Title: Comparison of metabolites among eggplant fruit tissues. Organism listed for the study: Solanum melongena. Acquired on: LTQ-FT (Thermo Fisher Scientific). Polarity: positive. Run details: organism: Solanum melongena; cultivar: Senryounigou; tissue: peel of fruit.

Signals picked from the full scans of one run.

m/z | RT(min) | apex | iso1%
723.178 | 14.14 | 3.7e3 | 43
808.288 | 14.14 | 2.2e3 | -
1120.732 | 14.14 | 1.7e3 | -
608.274 | 14.14 | 6.8e2 | -
705.166 | 14.18 | 3.9e3 | -
1494.477 | 14.18 | 1.1e3 | -
236.184 | 14.18 | 1.0e3 | -
740.203 | 14.18 | 7.7e2 | -
198.185 | 14.18 | 7.5e2 | -
405.448 | 14.18 | 6.9e2 | -
758.253 | 14.18 | 4.6e2 | -
758.216 | 14.23 | 1.8e3 | -
378.016 | 14.23 | 1.2e3 | -
723.214 | 14.23 | 7.5e2 | -
224.186 | 14.23 | 6.7e2 | -
705.098 | 14.23 | 5.6e2 | -
625.292 | 14.23 | 5.2e2 | -
376.019 | 14.28 | 1.3e3 | -
811.329 | 14.28 | 6.8e2 | -
235.188 | 14.28 | 5.7e2 | -
705.132 | 14.28 | 3.6e2 | -
220.118 | 14.33 | 3.8e3 | -
405.204 | 14.37 | 5.4e2 | -
645.315 | 14.42 | 3.9e3 | -
646.318 | 14.42 | 2.9e3 | -
220.120 | 14.42 | 1.6e3 | -
376.019 | 14.42 | 1.2e3 | -
376.024 | 14.42 | 1.0e3 | -
1101.823 | 14.42 | 7.0e2 | -
723.145 | 14.46 | 4.9e2 | -
503.287 | 14.50 | 2.9e3 | -
838.298 | 14.50 | 2.9e3 | 39
392.287 | 14.50 | 7.9e2 | -
376.053 | 14.50 | 6.1e2 | -
379.032 | 14.50 | 5.5e2 | -
609.242 | 14.54 | 9.8e2 | -
1139.565 | 14.58 | 9.5e2 | -
304.640 | 14.62 | 9.0e2 | -
641.417 | 14.66 | 2.3e3 | -
1139.613 | 14.66 | 2.0e3 | 85
252.133 | 14.66 | 1.5e3 | -
125.568 | 14.66 | 1.4e3 | -
378.046 | 14.66 | 1.2e3 | -
1124.681 | 14.66 | 1.0e3 | -
1102.539 | 14.66 | 9.1e2 | -
391.274 | 14.66 | 7.2e2 | -
501.254 | 14.69 | 3.7e3 | -
499.338 | 14.69 | 3.1e3 | -
501.288 | 14.69 | 3.0e3 | -
485.312 | 14.69 | 2.6e3 | -
125.566 | 14.69 | 1.8e3 | -
125.567 | 14.69 | 1.8e3 | -
1139.699 | 14.69 | 1.8e3 | -
377.041 | 14.69 | 1.6e3 | -
125.570 | 14.69 | 1.4e3 | -
249.206 | 14.69 | 1.3e3 | -
378.021 | 14.69 | 1.3e3 | -
811.444 | 14.69 | 1.0e3 | -
125.569 | 14.73 | 3.1e3 | -
1141.661 | 14.73 | 2.6e3 | -
237.160 | 14.73 | 2.1e3 | -
379.039 | 14.77 | 1.8e3 | -
294.264 | 14.77 | 9.3e2 | -
1119.818 | 14.81 | 7.6e2 | -
368.681 | 14.90 | 2.9e3 | -
266.233 | 14.90 | 1.3e3 | -
376.019 | 14.90 | 1.2e3 | -
810.350 | 14.90 | 9.3e2 | -
405.197 | 14.90 | 8.6e2 | -
304.640 | 14.90 | 7.3e2 | -
584.280 | 14.94 | 1.5e3 | -
359.676 | 14.94 | 1.4e3 | -
235.177 | 14.94 | 1.4e3 | -
810.829 | 14.94 | 7.2e2 | -
478.227 | 14.98 | 1.4e3 | -
324.207 | 14.98 | 1.2e3 | -
235.131 | 15.07 | 6.3e2 | -
487.255 | 15.11 | 2.2e3 | -
1336.843 | 15.11 | 2.2e3 | -
1335.832 | 15.11 | 1.3e3 | -
1494.472 | 15.15 | 1.2e3 | -
1102.621 | 15.15 | 1.1e3 | -
391.289 | 15.23 | 1.2e3 | -
1102.535 | 15.23 | 7.5e2 | -
378.025 | 15.28 | 1.8e3 | -
540.613 | 15.28 | 1.6e3 | -
376.024 | 15.28 | 1.2e3 | -
617.235 | 15.33 | 2.1e3 | -
324.207 | 15.33 | 8.6e2 | -
267.173 | 15.37 | 9.9e2 | -
378.029 | 15.37 | 8.6e2 | -
624.225 | 15.42 | 2.1e3 | 76
705.166 | 15.42 | 1.5e3 | -
1120.730 | 15.42 | 1.3e3 | -
376.053 | 15.42 | 7.3e2 | -
610.310 | 15.42 | 6.7e2 | -
478.225 | 15.47 | 1.6e3 | -
551.854 | 15.47 | 1.2e3 | -
1146.755 | 15.47 | 1.2e3 | -
610.259 | 15.47 | 1.0e3 | -
198.185 | 15.47 | 7.1e2 | -
811.332 | 15.47 | 5.8e2 | -
249.206 | 15.51 | 1.2e3 | -
603.219 | 15.56 | 2.0e3 | -
354.118 | 15.56 | 1.8e3 | -
1118.687 | 15.56 | 1.4e3 | -
707.182 | 15.56 | 1.0e3 | -
378.040 | 15.60 | 2.6e3 | -
724.211 | 15.60 | 1.5e3 | -
378.016 | 15.60 | 1.3e3 | -
810.851 | 15.60 | 1.1e3 | -
810.327 | 15.60 | 1.0e3 | -
811.375 | 15.60 | 8.5e2 | -
389.107 | 15.65 | 3.0e3 | -
610.299 | 15.65 | 6.2e2 | -
381.036 | 15.69 | 1.3e3 | -
1057.246 | 15.69 | 1.2e3 | -
355.111 | 15.69 | 6.8e2 | -
379.032 | 15.69 | 5.7e2 | -
265.157 | 15.73 | 2.7e3 | -
355.094 | 15.73 | 2.0e3 | -
1101.785 | 15.73 | 1.3e3 | -
355.085 | 15.73 | 1.3e3 | -
810.895 | 15.73 | 1.0e3 | -
444.141 | 15.77 | 3.6e3 | -
362.145 | 15.77 | 3.5e3 | -
448.203 | 15.77 | 2.0e3 | -
355.107 | 15.77 | 1.5e3 | -
1118.816 | 15.77 | 1.4e3 | -
345.110 | 15.77 | 1.0e3 | -
378.046 | 15.77 | 6.5e2 | -
1184.395 | 15.85 | 2.8e3 | -
810.394 | 15.85 | 1.6e3 | -
470.229 | 15.85 | 1.1e3 | -
235.128 | 15.93 | 3.7e3 | -
1103.704 | 15.93 | 2.8e3 | -
483.344 | 15.97 | 4.1e3 | -
117.570 | 15.97 | 3.4e3 | -
478.727 | 15.97 | 3.3e3 | -
236.140 | 15.97 | 3.1e3 | -
117.570 | 15.97 | 2.4e3 | -
810.371 | 15.97 | 2.1e3 | 85
478.210 | 15.97 | 1.7e3 | -
1494.479 | 16.01 | 2.7e3 | -
1141.659 | 16.01 | 2.3e3 | -
1123.680 | 16.01 | 1.5e3 | -
235.169 | 16.04 | 1.5e3 | -
811.920 | 16.08 | 2.8e3 | -
378.016 | 16.13 | 1.1e3 | -
378.045 | 16.13 | 7.5e2 | -
810.963 | 16.17 | 1.3e3 | -
1102.620 | 16.17 | 8.8e2 | -
731.248 | 16.21 | 3.7e3 | -
1186.439 | 16.21 | 1.7e3 | -
205.099 | 16.25 | 1.9e3 | -
1215.387 | 16.25 | 1.6e3 | -
609.307 | 16.25 | 1.6e3 | -
1174.392 | 16.25 | 1.5e3 | -
584.188 | 16.30 | 2.7e3 | -
551.352 | 16.30 | 1.9e3 | -
236.184 | 16.30 | 1.5e3 | -
810.895 | 16.30 | 1.4e3 | -
304.641 | 16.30 | 6.7e2 | -
378.024 | 16.34 | 2.5e3 | -
1119.691 | 16.34 | 8.3e2 | -
540.946 | 16.38 | 1.9e3 | -
811.443 | 16.38 | 8.7e2 | -
610.259 | 16.38 | 8.4e2 | -
378.039 | 16.43 | 1.9e3 | -
304.635 | 16.43 | 1.1e3 | -
377.041 | 16.47 | 1.5e3 | -
609.267 | 16.47 | 1.3e3 | -
376.032 | 16.47 | 1.1e3 | -
376.019 | 16.47 | 1.0e3 | -
132.575 | 16.51 | 4.0e3 | -
840.348 | 16.55 | 4.0e3 | -
132.573 | 16.55 | 2.4e3 | -
132.574 | 16.55 | 2.3e3 | -
810.441 | 16.55 | 1.9e3 | 106
249.206 | 16.55 | 1.6e3 | -
1101.744 | 16.58 | 2.8e3 | -
376.028 | 16.58 | 2.3e3 | -
502.272 | 16.58 | 2.2e3 | -
502.221 | 16.58 | 2.0e3 | -
840.370 | 16.65 | 2.3e3 | -
1101.615 | 16.65 | 1.9e3 | -
472.245 | 16.69 | 3.9e3 | -
840.272 | 16.69 | 3.3e3 | 49
502.238 | 16.69 | 3.3e3 | -
821.324 | 16.69 | 3.0e3 | -
840.224 | 16.69 | 2.5e3 | -
822.265 | 16.69 | 1.8e3 | -
840.249 | 16.69 | 1.7e3 | -
854.334 | 16.73 | 3.7e3 | -
610.233 | 16.73 | 8.5e2 | -
609.230 | 16.73 | 8.3e2 | -
609.307 | 16.77 | 1.7e3 | -
236.184 | 16.77 | 1.7e3 | -
822.356 | 16.77 | 1.4e3 | -
841.291 | 16.77 | 1.3e3 | -
584.187 | 16.81 | 3.5e3 | 74
1190.384 | 16.81 | 1.9e3 | -
841.352 | 16.81 | 1.1e3 | -
304.640 | 16.81 | 1.0e3 | -
470.229 | 16.86 | 1.8e3 | -
1245.400 | 16.86 | 1.4e3 | -
1101.783 | 16.86 | 1.2e3 | -
810.461 | 16.86 | 1.2e3 | -
840.391 | 16.86 | 1.1e3 | -
266.232 | 16.86 | 9.3e2 | -
824.325 | 16.99 | 3.6e3 | -
856.351 | 17.03 | 4.0e3 | -
304.634 | 17.03 | 9.3e2 | -
609.243 | 17.03 | 8.5e2 | -
474.291 | 17.07 | 3.6e3 | -
708.738 | 17.07 | 3.4e3 | 92
474.298 | 17.07 | 2.3e3 | -
810.828 | 17.07 | 1.3e3 | -
357.118 | 17.10 | 3.7e3 | -
235.177 | 17.10 | 1.6e3 | -
810.943 | 17.10 | 1.4e3 | -
810.962 | 17.10 | 1.3e3 | -
1215.386 | 17.13 | 2.3e3 | -
1231.384 | 17.13 | 2.2e3 | -
829.150 | 17.17 | 3.4e3 | -
1190.383 | 17.20 | 3.3e3 | -
235.173 | 17.20 | 1.5e3 | -
376.019 | 17.20 | 1.2e3 | -
900.616 | 17.23 | 2.8e3 | -
971.037 | 17.23 | 1.9e3 | -
810.394 | 17.23 | 1.5e3 | -
1271.330 | 17.27 | 3.8e3 | -
379.039 | 17.30 | 3.4e3 | -
177.545 | 17.30 | 2.3e3 | -
177.544 | 17.30 | 1.7e3 | -
473.247 | 17.34 | 3.3e3 | -
266.232 | 17.34 | 1.7e3 | -
472.261 | 17.38 | 1.8e3 | -
376.048 | 17.38 | 1.6e3 | -
356.088 | 17.41 | 2.9e3 | -
728.171 | 17.45 | 2.8e3 | -
355.074 | 17.48 | 4.0e3 | -
377.041 | 17.48 | 1.2e3 | -
502.265 | 17.48 | 9.6e2 | -
534.292 | 17.52 | 4.1e3 | -
747.155 | 17.52 | 3.1e3 | -
355.136 | 17.52 | 1.3e3 | -
177.553 | 17.55 | 3.5e3 | -
372.120 | 17.55 | 3.4e3 | -
372.110 | 17.55 | 1.8e3 | -
363.104 | 17.55 | 1.5e3 | -
177.545 | 17.59 | 3.8e3 | -
249.206 | 17.59 | 2.2e3 | -
378.046 | 17.59 | 1.5e3 | -
118.366 | 17.59 | 1.4e3 | -
470.229 | 17.62 | 2.6e3 | -
727.192 | 17.62 | 2.0e3 | -
372.134 | 17.62 | 1.9e3 | -
1101.617 | 17.62 | 1.8e3 | -
963.377 | 17.66 | 4.1e3 | -
378.025 | 17.66 | 2.2e3 | -
810.350 | 17.66 | 1.1e3 | -
472.260 | 17.69 | 3.2e3 | -
380.043 | 17.69 | 1.3e3 | -
829.197 | 17.73 | 3.7e3 | -
1117.278 | 17.73 | 3.7e3 | -
931.240 | 17.73 | 2.2e3 | -
378.040 | 17.76 | 2.1e3 | -
708.737 | 17.80 | 4.0e3 | -
823.313 | 17.80 | 3.5e3 | -
691.164 | 17.83 | 4.0e3 | -
391.284 | 17.83 | 3.3e3 | -
810.439 | 17.83 | 1.6e3 | -
1227.391 | 17.86 | 2.0e3 | -
609.266 | 17.90 | 1.5e3 | -
1408.504 | 17.96 | 3.0e3 | -
709.252 | 17.96 | 1.8e3 | -
378.021 | 18.00 | 1.4e3 | -
707.115 | 18.09 | 3.4e3 | -
1271.337 | 18.09 | 3.4e3 | -
1101.786 | 18.09 | 1.2e3 | -
707.133 | 18.13 | 3.1e3 | -
707.195 | 18.18 | 3.9e3 | -
1436.499 | 18.18 | 3.3e3 | -
609.256 | 18.18 | 3.0e3 | -
1494.471 | 18.18 | 3.0e3 | -
707.209 | 18.18 | 2.3e3 | -
609.230 | 18.18 | 1.4e3 | -
1213.173 | 18.18 | 1.3e3 | -
1181.352 | 18.22 | 2.8e3 | -
707.162 | 18.22 | 2.6e3 | -
1101.749 | 18.22 | 1.5e3 | -
810.873 | 18.26 | 2.2e3 | -
502.238 | 18.30 | 3.4e3 | -
378.016 | 18.30 | 2.2e3 | -
376.024 | 18.30 | 1.6e3 | -
459.632 | 18.30 | 1.3e3 | -
459.599 | 18.33 | 2.5e3 | -
459.586 | 18.33 | 1.5e3 | -
954.288 | 18.36 | 3.8e3 | -
919.396 | 18.36 | 2.7e3 | -
1301.345 | 18.36 | 2.1e3 | -
459.592 | 18.36 | 2.1e3 | -
919.039 | 18.36 | 2.1e3 | 133
1118.644 | 18.36 | 1.6e3 | -
376.048 | 18.36 | 9.9e2 | -
1437.498 | 18.39 | 2.7e3 | -
235.176 | 18.39 | 2.1e3 | -
376.045 | 18.39 | 2.1e3 | -
380.038 | 18.39 | 1.2e3 | -
689.263 | 18.42 | 1.5e3 | -
810.963 | 18.49 | 1.4e3 | -
810.942 | 18.54 | 1.7e3 | -
490.192 | 18.62 | 4.0e3 | -
1139.651 | 18.62 | 1.8e3 | -
1227.297 | 18.62 | 1.8e3 | -
266.233 | 18.66 | 1.7e3 | -
473.176 | 18.71 | 1.4e3 | -
376.032 | 18.71 | 1.4e3 | -
1227.344 | 18.75 | 2.5e3 | -
378.040 | 18.75 | 2.1e3 | -
378.016 | 18.75 | 1.5e3 | -
499.256 | 18.79 | 4.0e3 | -
293.102 | 18.79 | 2.9e3 | -
1181.307 | 18.91 | 2.8e3 | -
562.276 | 18.91 | 2.7e3 | -
235.173 | 18.96 | 1.9e3 | -
1228.454 | 19.03 | 2.7e3 | -
1228.188 | 19.03 | 2.4e3 | -
810.461 | 19.03 | 1.9e3 | -
617.208 | 19.17 | 2.4e3 | -
540.947 | 19.21 | 2.5e3 | -
1230.410 | 19.25 | 2.4e3 | -
823.312 | 19.29 | 2.5e3 | -
710.247 | 19.38 | 2.7e3 | -
378.038 | 19.42 | 2.8e3 | -
391.287 | 19.42 | 2.7e3 | -
610.258 | 19.42 | 1.6e3 | -
1101.747 | 19.47 | 2.0e3 | -
1331.357 | 19.55 | 3.3e3 | -
376.019 | 19.55 | 2.1e3 | -
1101.661 | 19.55 | 1.8e3 | -
376.032 | 19.60 | 1.7e3 | -
235.185 | 19.64 | 1.8e3 | -
381.036 | 19.69 | 1.7e3 | -
1299.443 | 19.73 | 2.5e3 | -
378.028 | 19.73 | 1.6e3 | -
609.268 | 19.77 | 1.9e3 | -
378.041 | 19.82 | 2.2e3 | -
249.206 | 19.82 | 1.8e3 | -
359.747 | 19.85 | 3.7e3 | -
269.811 | 19.85 | 3.6e3 | -
1102.724 | 19.85 | 1.8e3 | -
1494.476 | 19.92 | 4.0e3 | -
1227.350 | 19.96 | 1.8e3 | -
376.048 | 20.00 | 1.6e3 | -
369.109 | 20.04 | 2.0e3 | -
266.232 | 20.04 | 1.7e3 | -
1176.863 | 20.22 | 2.4e3 | -
1241.116 | 20.26 | 1.8e3 | -
540.947 | 20.26 | 1.5e3 | -
378.047 | 20.39 | 1.1e3 | -
609.244 | 20.43 | 1.0e3 | -
1183.879 | 20.48 | 3.0e3 | 87
378.016 | 20.48 | 2.0e3 | -
377.041 | 20.48 | 1.7e3 | -
236.183 | 20.52 | 1.6e3 | -
380.027 | 20.52 | 1.3e3 | -
1169.875 | 20.57 | 3.4e3 | -
376.019 | 20.57 | 1.6e3 | -
610.256 | 20.61 | 1.0e3 | -
1183.372 | 20.69 | 2.1e3 | -
811.921 | 20.73 | 2.2e3 | -
380.043 | 20.73 | 1.6e3 | -
1191.868 | 20.78 | 3.6e3 | -
1192.378 | 20.78 | 1.4e3 | -
609.241 | 20.82 | 8.3e2 | -
1102.750 | 20.86 | 1.7e3 | -
1101.532 | 20.86 | 1.1e3 | -
378.046 | 20.86 | 1.0e3 | -
1348.379 | 20.91 | 4.1e3 | 71
1299.394 | 20.91 | 4.0e3 | 63
1299.211 | 20.91 | 3.6e3 | 51
811.445 | 20.91 | 1.3e3 | -
1103.705 | 20.95 | 3.1e3 | -
540.611 | 20.95 | 2.2e3 | -
1101.785 | 20.95 | 1.9e3 | -
810.325 | 20.95 | 1.4e3 | 57
810.350 | 20.95 | 1.3e3 | -
376.011 | 20.95 | 8.4e2 | -
1198.906 | 20.99 | 2.0e3 | -
249.206 | 20.99 | 1.9e3 | -
919.254 | 20.99 | 1.5e3 | -
1118.776 | 20.99 | 1.2e3 | -
609.268 | 21.03 | 2.0e3 | -
610.259 | 21.03 | 1.4e3 | -
376.019 | 21.07 | 1.6e3 | -
1169.424 | 21.07 | 1.6e3 | -
810.897 | 21.07 | 1.3e3 | -
224.186 | 21.07 | 1.3e3 | -
